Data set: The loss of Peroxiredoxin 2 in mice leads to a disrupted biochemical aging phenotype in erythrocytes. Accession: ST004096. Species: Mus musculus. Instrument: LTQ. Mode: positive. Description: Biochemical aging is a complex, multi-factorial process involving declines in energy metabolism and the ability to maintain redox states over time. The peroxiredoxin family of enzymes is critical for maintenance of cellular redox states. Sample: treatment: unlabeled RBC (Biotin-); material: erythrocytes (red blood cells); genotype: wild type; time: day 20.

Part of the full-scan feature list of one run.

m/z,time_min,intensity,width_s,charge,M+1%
824.6,6.09,3.0e4,2,-,-
843.1,6.09,2.8e4,2,-,-
849.0,6.09,2.3e4,6,1,76
847.1,6.09,2.2e4,6,-,-
838.3,6.09,2.1e4,5,-,-
490.3,6.09,1.9e4,4,-,-
890.4,6.09,1.8e4,10,-,-
376.0,6.09,1.6e4,2,-,-
779.3,6.09,1.5e4,3,-,-
379.5,6.09,1.5e4,4,-,-
497.0,6.09,1.4e4,3,-,-
894.0,6.09,1.2e4,6,-,-
471.4,6.09,9.7e3,4,-,-
479.3,6.09,9.1e3,4,-,-
467.9,6.10,4.9e4,2,-,-
431.3,6.10,4.7e4,3,-,-
818.4,6.10,4.6e4,4,-,-
718.4,6.10,4.2e4,4,-,-
730.4,6.10,4.2e4,4,1,39
837.4,6.10,2.0e4,3,-,-
336.4,6.10,1.9e4,5,-,-
322.1,6.10,1.5e4,2,-,-
448.3,6.10,1.4e4,2,-,-
752.4,6.10,1.4e4,6,-,-
438.2,6.10,1.4e4,4,-,-
932.4,6.10,1.4e4,2,-,-
475.5,6.10,1.1e4,4,-,-
118.2,6.10,1.1e4,7,-,-
375.2,6.10,1.0e4,2,-,-
645.9,6.10,1.0e4,4,-,-
425.4,6.11,4.4e4,3,-,-
424.3,6.11,3.0e4,3,-,-
903.8,6.11,2.6e4,6,-,-
647.0,6.11,2.5e4,3,1,45
870.5,6.11,2.1e4,7,-,-
851.5,6.11,2.1e4,3,-,-
378.3,6.11,1.8e4,4,-,-
878.4,6.11,1.7e4,3,-,-
921.3,6.11,1.6e4,3,-,-
521.6,6.11,1.6e4,3,-,-
502.5,6.11,1.4e4,4,-,-
914.8,6.11,1.4e4,4,-,-
750.5,6.11,1.2e4,4,-,-
862.6,6.11,1.1e4,3,-,-
872.7,6.11,1.0e4,4,-,-
674.5,6.11,7.1e3,6,-,-
720.5,6.11,2.4e4,5,1,61
449.3,6.11,1.9e4,3,-,-
345.3,6.11,1.7e4,4,-,-
733.5,6.11,1.6e4,6,-,-
358.3,6.11,1.5e4,3,-,-
885.1,6.11,1.3e4,2,-,-
162.0,6.11,1.2e4,6,-,-
457.3,6.11,1.1e4,2,-,-
330.8,6.12,6.1e4,10,-,-
681.5,6.12,5.9e4,3,1,53
398.2,6.12,4.9e4,2,-,-
820.4,6.12,4.2e4,6,1,61
382.2,6.12,2.9e4,15,-,-
898.4,6.12,2.7e4,2,-,-
498.2,6.12,2.6e4,4,-,-
646.4,6.12,2.4e4,8,-,-
476.4,6.12,2.2e4,4,-,-
690.9,6.12,2.1e4,2,1,47
900.5,6.12,2.0e4,7,-,-
652.3,6.12,1.6e4,4,-,-
767.8,6.12,1.5e4,4,-,-
666.0,6.12,1.2e4,4,-,-
984.2,6.12,1.0e4,2,-,-
659.5,6.13,4.3e4,3,-,-
336.8,6.13,3.2e4,5,-,-
798.0,6.13,3.0e4,2,-,-
852.6,6.13,2.7e4,3,-,-
428.2,6.13,2.6e4,5,-,-
470.2,6.13,2.5e4,5,-,-
542.3,6.13,2.4e4,12,-,-
710.4,6.13,1.9e4,2,-,-
430.4,6.13,1.8e4,3,-,-
575.8,6.13,1.8e4,4,-,-
373.1,6.13,1.4e4,3,-,-
662.0,6.13,1.4e4,3,-,-
896.5,6.13,5.3e4,4,1,42
637.7,6.13,5.3e4,2,-,-
609.5,6.13,4.8e4,3,-,-
322.4,6.13,2.4e4,4,-,-
389.2,6.13,2.1e4,10,-,-
858.5,6.13,2.0e4,5,-,-
913.7,6.13,2.0e4,3,-,-
381.3,6.13,1.8e4,8,-,-
357.2,6.13,1.8e4,2,-,-
315.2,6.13,1.7e4,4,-,-
242.2,6.13,1.4e4,9,-,-
883.4,6.13,1.2e4,4,-,-
115.2,6.13,1.0e4,7,-,-
500.4,6.13,9.1e3,2,-,-
326.8,6.14,5.9e4,4,-,-
746.4,6.14,3.9e4,9,-,-
660.2,6.14,3.2e4,8,-,-
103.2,6.14,3.0e4,10,-,-
191.1,6.14,2.8e4,6,-,-
